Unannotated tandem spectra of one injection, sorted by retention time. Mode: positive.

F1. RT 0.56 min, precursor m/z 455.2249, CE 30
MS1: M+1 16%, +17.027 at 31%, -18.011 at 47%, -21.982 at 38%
moz <- c(62.0232, 139.0496, 211.0947, 265.1363)
relInt <- c(100, 97, 90, 98)

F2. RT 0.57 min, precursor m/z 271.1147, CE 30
moz <- c(52.3691, 53.1771, 76.0127, 89.6107, 143.8930)
relInt <- c(94, 99, 100, 86, 90)

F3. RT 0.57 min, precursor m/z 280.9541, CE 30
moz <- c(80.9928, 87.0589, 91.0555, 104.9920, 167.0795, 184.1712)
relInt <- c(12, 13, 13, 100, 14, 12)

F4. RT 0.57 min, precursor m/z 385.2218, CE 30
moz <- c(88.1126, 97.0649, 109.0646, 123.0419, 123.0812, 137.0568, 194.7869)
relInt <- c(51, 87, 66, 100, 68, 54, 46)

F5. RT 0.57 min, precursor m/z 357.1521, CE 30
moz <- c(119.0525, 137.0578, 167.8530, 197.0781, 286.0065, 294.2455)
relInt <- c(73, 100, 96, 93, 74, 88)

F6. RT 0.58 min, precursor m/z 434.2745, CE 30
moz <- c(88.1120, 97.0647, 113.0601, 339.3907)
relInt <- c(100, 64, 54, 42)

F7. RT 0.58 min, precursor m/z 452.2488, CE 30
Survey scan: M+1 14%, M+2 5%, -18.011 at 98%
moz <- c(50.3199, 54.7367, 55.2955, 58.0678, 79.4607, 99.0442, 430.0354)
relInt <- c(88, 100, 88, 93, 90, 99, 87)

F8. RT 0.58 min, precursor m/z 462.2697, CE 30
moz <- c(88.1118, 97.0651, 99.0440, 102.1273, 111.0800, 157.0875, 192.0540, 439.4865)
relInt <- c(100, 39, 44, 37, 42, 37, 33, 37)

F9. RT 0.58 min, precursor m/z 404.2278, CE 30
moz <- c(87.9698, 88.1120, 97.0645, 99.0438, 394.4260)
relInt <- c(33, 100, 30, 33, 35)

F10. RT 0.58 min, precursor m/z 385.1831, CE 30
moz <- c(88.1119, 88.9183, 97.0644, 123.0415, 197.0770, 311.1418, 315.9834)
relInt <- c(73, 48, 90, 100, 57, 60, 56)

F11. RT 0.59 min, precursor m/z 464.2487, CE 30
moz <- c(80.0087, 88.1123, 113.0596, 184.7912, 248.1140, 290.2404)
relInt <- c(95, 100, 98, 89, 93, 90)

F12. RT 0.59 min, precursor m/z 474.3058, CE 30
moz <- c(57.0773, 59.0602, 88.1115, 97.0647, 102.1271, 185.1320, 195.1791, 345.7115)
relInt <- c(43, 51, 100, 42, 47, 51, 45, 41)

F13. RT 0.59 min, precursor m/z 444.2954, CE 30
moz <- c(88.1119, 102.1278, 121.0616, 153.9879)
relInt <- c(100, 49, 46, 39)

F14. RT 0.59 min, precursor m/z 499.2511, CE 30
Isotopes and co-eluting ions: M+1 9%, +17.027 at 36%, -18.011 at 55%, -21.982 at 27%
moz <- c(59.0604, 109.9308, 283.8130, 363.8104)
relInt <- c(93, 86, 93, 100)

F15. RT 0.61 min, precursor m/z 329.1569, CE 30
moz <- c(121.0853, 132.0077, 197.0789, 308.2898, 313.8752, 329.1565)
relInt <- c(83, 99, 99, 94, 84, 100)

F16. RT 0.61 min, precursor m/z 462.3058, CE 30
moz <- c(88.1119, 97.0644, 115.0750, 321.1248)
relInt <- c(100, 82, 42, 47)

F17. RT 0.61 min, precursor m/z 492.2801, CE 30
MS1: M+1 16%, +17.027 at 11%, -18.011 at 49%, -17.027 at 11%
moz <- c(66.9474, 88.1123, 99.0445, 101.1408, 113.0598, 363.1698)
relInt <- c(69, 100, 85, 82, 86, 78)

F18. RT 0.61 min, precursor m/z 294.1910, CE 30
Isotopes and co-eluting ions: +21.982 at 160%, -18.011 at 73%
moz <- c(50.4980, 54.1513, 57.8512, 81.7363, 112.8993, 192.9174, 213.5196, 234.5078, 277.6039)
relInt <- c(99, 100, 94, 86, 87, 92, 81, 84, 85)

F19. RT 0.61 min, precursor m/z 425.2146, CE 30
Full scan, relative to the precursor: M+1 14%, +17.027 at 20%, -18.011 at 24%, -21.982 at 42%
moz <- c(121.1005, 252.1205, 337.1924, 425.2175)
relInt <- c(73, 67, 68, 100)

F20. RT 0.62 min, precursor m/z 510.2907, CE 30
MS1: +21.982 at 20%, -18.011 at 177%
moz <- c(56.1568, 68.9313, 101.0599, 121.4343, 134.4923, 142.0955, 206.2714)
relInt <- c(76, 80, 100, 85, 81, 96, 81)

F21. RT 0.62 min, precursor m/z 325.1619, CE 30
moz <- c(123.0804, 160.4560)
relInt <- c(100, 56)

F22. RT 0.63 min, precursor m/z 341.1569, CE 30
moz <- c(59.3946, 87.1602, 123.0807, 139.5774, 341.1531)
relInt <- c(74, 60, 100, 67, 75)

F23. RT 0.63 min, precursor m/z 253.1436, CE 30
moz <- c(50.0168, 65.8947, 115.0754, 125.0966, 160.0271, 217.1222, 217.1564)
relInt <- c(54, 57, 63, 100, 65, 78, 63)

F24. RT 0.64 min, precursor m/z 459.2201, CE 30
moz <- c(88.1118, 89.0597, 119.0858, 133.0863, 135.0809, 198.1241, 216.1235, 246.1336, 387.8727)
relInt <- c(59, 72, 100, 71, 51, 48, 66, 100, 43)

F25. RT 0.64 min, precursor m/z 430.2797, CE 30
moz <- c(88.1118, 93.6451, 100.3894, 113.0958)
relInt <- c(100, 34, 29, 34)

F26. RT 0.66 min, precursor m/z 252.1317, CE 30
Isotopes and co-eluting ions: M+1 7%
moz <- c(89.0592, 121.0650, 220.0969, 252.1318)
relInt <- c(6, 17, 8, 100)

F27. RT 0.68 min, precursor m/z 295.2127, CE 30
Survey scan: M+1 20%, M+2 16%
moz <- c(72.0392, 133.0651, 155.1171, 195.1489, 295.2115)
relInt <- c(3, 9, 12, 12, 100)

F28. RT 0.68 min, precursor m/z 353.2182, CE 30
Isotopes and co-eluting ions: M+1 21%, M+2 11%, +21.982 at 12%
moz <- c(102.0529, 112.9370, 123.1164, 196.0720, 213.0987, 253.1300, 353.2183)
relInt <- c(9, 8, 9, 39, 37, 92, 100)

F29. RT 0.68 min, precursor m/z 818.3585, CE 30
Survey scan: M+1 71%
moz <- c(113.0593, 131.8952, 173.0969, 184.0734, 370.8627, 532.0364, 722.9039)
relInt <- c(100, 7, 18, 78, 6, 8, 6)

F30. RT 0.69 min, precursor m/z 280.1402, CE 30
moz <- c(60.0806, 118.0652, 135.0803, 137.0348, 166.0728, 210.1238)
relInt <- c(87, 100, 58, 26, 78, 36)

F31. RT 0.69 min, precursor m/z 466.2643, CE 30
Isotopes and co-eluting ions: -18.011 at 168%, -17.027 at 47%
moz <- c(53.2589, 78.6180, 96.3770, 101.6297, 108.7355, 123.1166, 196.0721, 253.1297)
relInt <- c(13, 10, 9, 10, 10, 22, 16, 100)

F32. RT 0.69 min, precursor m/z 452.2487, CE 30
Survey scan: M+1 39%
moz <- c(60.0808, 247.1975, 298.2016)
relInt <- c(50, 43, 100)

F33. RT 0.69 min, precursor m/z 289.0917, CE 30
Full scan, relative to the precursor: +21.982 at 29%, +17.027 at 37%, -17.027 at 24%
moz <- c(60.0808, 102.1271, 106.0862, 132.8303, 198.1221, 219.8256)
relInt <- c(70, 63, 100, 57, 66, 61)

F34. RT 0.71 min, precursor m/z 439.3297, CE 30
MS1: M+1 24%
moz <- c(150.0785, 202.1803, 293.0387)
relInt <- c(7, 100, 6)

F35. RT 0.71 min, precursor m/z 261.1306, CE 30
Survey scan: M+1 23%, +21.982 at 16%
moz <- c(96.9219, 102.0912, 122.8850, 176.1424, 261.1315)
relInt <- c(3, 2, 2, 2, 100)

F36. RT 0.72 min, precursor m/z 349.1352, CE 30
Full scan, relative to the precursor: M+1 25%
moz <- c(60.0807, 104.0590, 118.1229, 267.0610, 349.1342)
relInt <- c(18, 4, 4, 25, 100)

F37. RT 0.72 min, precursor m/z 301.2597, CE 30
moz <- c(58.0651, 60.0806, 88.1119, 89.0601, 102.1277, 123.1171, 128.0711, 198.1241)
relInt <- c(31, 64, 42, 25, 71, 29, 43, 100)

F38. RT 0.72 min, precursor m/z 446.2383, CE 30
moz <- c(60.0807, 88.1117, 94.9455, 102.0913, 102.1279, 119.0852, 196.0985, 446.2414)
relInt <- c(100, 39, 30, 73, 73, 73, 31, 48)

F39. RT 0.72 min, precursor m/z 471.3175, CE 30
moz <- c(57.9256, 60.0809, 118.8846, 299.2048, 375.8043)
relInt <- c(70, 75, 65, 100, 75)

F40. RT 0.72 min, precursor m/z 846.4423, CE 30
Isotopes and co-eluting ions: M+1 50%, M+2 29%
moz <- c(119.0853, 132.1280, 135.0691, 135.0809, 184.0729, 490.8537)
relInt <- c(100, 10, 10, 38, 47, 9)

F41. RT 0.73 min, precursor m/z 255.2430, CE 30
moz <- c(65.0103, 104.9921, 123.1169, 155.1177, 237.1951, 238.2171, 255.2437)
relInt <- c(6, 15, 7, 11, 13, 10, 100)

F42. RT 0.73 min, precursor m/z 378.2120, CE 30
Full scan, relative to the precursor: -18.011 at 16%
moz <- c(60.0808, 72.0836, 99.0442, 107.0182, 256.0409, 378.2159)
relInt <- c(100, 43, 64, 38, 41, 71)

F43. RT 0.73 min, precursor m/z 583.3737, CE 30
moz <- c(169.1333, 169.1690, 170.1543, 228.8518, 243.8484, 272.3188)
relInt <- c(100, 81, 22, 17, 16, 15)

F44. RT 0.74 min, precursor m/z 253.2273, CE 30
moz <- c(235.2155, 253.2278)
relInt <- c(11, 100)

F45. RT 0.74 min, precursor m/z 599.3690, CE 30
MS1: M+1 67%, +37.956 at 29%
moz <- c(138.9341, 185.1294, 185.1646, 298.2014, 424.9518, 472.6666)
relInt <- c(6, 16, 100, 8, 6, 6)

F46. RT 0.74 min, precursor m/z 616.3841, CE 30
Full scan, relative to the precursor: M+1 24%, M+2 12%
moz <- c(119.8473, 192.9305, 202.1806, 203.1851, 298.1992, 359.8533, 471.9163)
relInt <- c(31, 28, 100, 35, 27, 36, 30)

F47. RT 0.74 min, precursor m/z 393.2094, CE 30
moz <- c(236.1032, 253.1311, 293.1639, 376.2596, 393.2062)
relInt <- c(31, 10, 12, 87, 100)

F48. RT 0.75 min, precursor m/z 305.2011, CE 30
moz <- c(52.4767, 69.1344, 109.3096, 144.4434, 305.2019)
relInt <- c(4, 4, 4, 4, 100)

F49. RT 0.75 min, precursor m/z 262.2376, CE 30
moz <- c(58.0652, 83.0859, 102.0912, 104.9921, 116.0706, 151.1472, 167.7904, 199.0892, 230.1508, 262.2369)
relInt <- c(26, 27, 92, 78, 70, 25, 27, 24, 28, 100)

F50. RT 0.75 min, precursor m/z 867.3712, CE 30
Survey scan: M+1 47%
moz <- c(453.1673, 454.1721)
relInt <- c(100, 4)

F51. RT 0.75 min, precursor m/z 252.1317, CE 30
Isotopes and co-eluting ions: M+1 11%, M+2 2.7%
moz <- c(164.0032, 220.1037, 252.1320)
relInt <- c(1, 1, 100)

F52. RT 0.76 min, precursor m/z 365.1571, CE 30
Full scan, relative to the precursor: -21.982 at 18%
moz <- c(104.9924, 283.0362, 365.1541)
relInt <- c(39, 23, 100)

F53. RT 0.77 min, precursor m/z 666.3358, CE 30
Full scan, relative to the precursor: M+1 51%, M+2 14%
moz <- c(184.0735, 252.1319, 437.1934)
relInt <- c(8, 100, 26)

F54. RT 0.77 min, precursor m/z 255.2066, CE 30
moz <- c(81.0700, 83.0855, 97.0640, 109.1007, 111.0435, 112.1112, 121.0997, 123.1173, 127.1113, 141.1274, 156.1395, 164.0775, 169.0470, 177.1637, 191.1787, 237.1923, 238.2175, 255.2081)
relInt <- c(15, 17, 14, 18, 17, 14, 15, 23, 24, 14, 15, 13, 22, 16, 14, 23, 30, 100)

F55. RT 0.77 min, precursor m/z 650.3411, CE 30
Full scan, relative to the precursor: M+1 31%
moz <- c(152.9996, 168.8240, 184.0732, 236.1370, 237.1354, 437.1913, 535.8588)
relInt <- c(5, 5, 12, 100, 7, 12, 6)

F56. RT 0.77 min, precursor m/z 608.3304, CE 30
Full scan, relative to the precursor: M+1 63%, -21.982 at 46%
moz <- c(67.0924, 99.1074, 184.0745, 194.1257, 437.1942)
relInt <- c(8, 7, 25, 8, 100)

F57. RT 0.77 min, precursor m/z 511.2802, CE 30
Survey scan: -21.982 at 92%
moz <- c(97.0760, 103.0356, 347.2616)
relInt <- c(100, 14, 12)

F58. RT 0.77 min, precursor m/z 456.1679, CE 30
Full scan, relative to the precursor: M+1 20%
moz <- c(60.0809, 102.0912, 102.1279, 184.1688, 219.0208, 274.1988, 278.1419, 456.1705)
relInt <- c(17, 24, 15, 32, 13, 14, 17, 100)

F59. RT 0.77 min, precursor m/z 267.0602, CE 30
moz <- c(54.0066, 60.0806, 62.9817, 208.2058, 249.2320, 250.2165, 267.0595)
relInt <- c(21, 100, 73, 23, 34, 31, 76)

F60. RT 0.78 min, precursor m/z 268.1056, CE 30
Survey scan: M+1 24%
moz <- c(104.9925, 116.0976, 116.9170, 210.1853, 249.2321, 255.3077)
relInt <- c(100, 32, 37, 47, 48, 32)

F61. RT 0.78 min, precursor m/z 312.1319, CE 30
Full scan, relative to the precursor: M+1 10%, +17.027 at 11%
moz <- c(155.0315)
relInt <- c(100)

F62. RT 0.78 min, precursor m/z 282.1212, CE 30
moz <- c(104.9922, 120.0351, 120.0438, 135.0807, 136.0841, 138.1269, 264.7329)
relInt <- c(40, 21, 100, 22, 38, 25, 17)

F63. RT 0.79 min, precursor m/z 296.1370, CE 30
moz <- c(173.1288, 195.1102, 209.1260, 220.9627, 255.8412, 264.1320)
relInt <- c(41, 50, 100, 20, 20, 65)

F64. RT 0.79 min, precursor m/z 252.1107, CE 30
moz <- c(162.0149, 194.1647, 234.1861)
relInt <- c(91, 91, 100)

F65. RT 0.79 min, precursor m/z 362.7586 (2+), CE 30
moz <- c(81.0695, 102.0911, 123.1166, 140.1432, 171.1251, 193.1388, 202.1074, 212.1636, 212.6657, 234.1783, 284.1837, 312.7144, 313.2154, 341.2421, 362.7588, 541.3484, 542.3511, 585.3754)
relInt <- c(4, 41, 22, 9, 6, 3, 19, 11, 4, 4, 7, 32, 10, 8, 100, 22, 7, 12)

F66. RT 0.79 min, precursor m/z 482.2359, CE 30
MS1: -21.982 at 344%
moz <- c(56.8916, 104.9669, 184.1695, 236.7751, 332.6512, 368.3434, 482.2379)
relInt <- c(7, 6, 100, 6, 6, 7, 29)

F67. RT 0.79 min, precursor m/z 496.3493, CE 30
moz <- c(184.1684, 354.6889, 396.2580, 496.3507)
relInt <- c(43, 9, 16, 100)

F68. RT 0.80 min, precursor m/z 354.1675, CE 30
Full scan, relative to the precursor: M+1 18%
moz <- c(184.1508, 184.1694, 253.1305, 254.1314)
relInt <- c(21, 100, 50, 47)

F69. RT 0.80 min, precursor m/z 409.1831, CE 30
moz <- c(76.9432, 130.0652, 154.9723)
relInt <- c(57, 100, 56)

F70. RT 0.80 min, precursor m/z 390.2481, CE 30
moz <- c(60.0807, 66.0137, 102.0919, 113.0602, 146.1170, 290.2326, 364.9949, 390.2520)
relInt <- c(76, 52, 82, 63, 52, 68, 55, 100)

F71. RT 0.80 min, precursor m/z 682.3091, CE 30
moz <- c(184.0737, 213.7059, 258.0085, 438.1964)
relInt <- c(100, 29, 25, 38)

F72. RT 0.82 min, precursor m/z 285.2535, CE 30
moz <- c(88.1118, 123.1169, 130.1229, 198.1234)
relInt <- c(90, 42, 56, 100)

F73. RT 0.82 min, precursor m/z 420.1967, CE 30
moz <- c(60.0807, 95.7665, 110.6675, 118.8284, 122.7072, 174.5622, 174.5822, 209.0610)
relInt <- c(100, 66, 68, 62, 63, 58, 68, 87)

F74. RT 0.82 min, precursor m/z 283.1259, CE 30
moz <- c(109.1008, 123.0794, 123.1170, 123.9731, 176.7897, 235.1434)
relInt <- c(94, 65, 100, 47, 51, 50)

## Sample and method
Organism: Caenorhabditis elegans
Acquired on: Thermo Orbitrap ID-X Tribrid
Medium: NGM plates with OP50, 51 mM NaCl
Material: whole worms (day 1 adults)
Method: positive mode lipidomics, C18
Genotype: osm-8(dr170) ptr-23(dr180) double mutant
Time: day 1 adult
This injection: sample source: C.Elegans tissue
Data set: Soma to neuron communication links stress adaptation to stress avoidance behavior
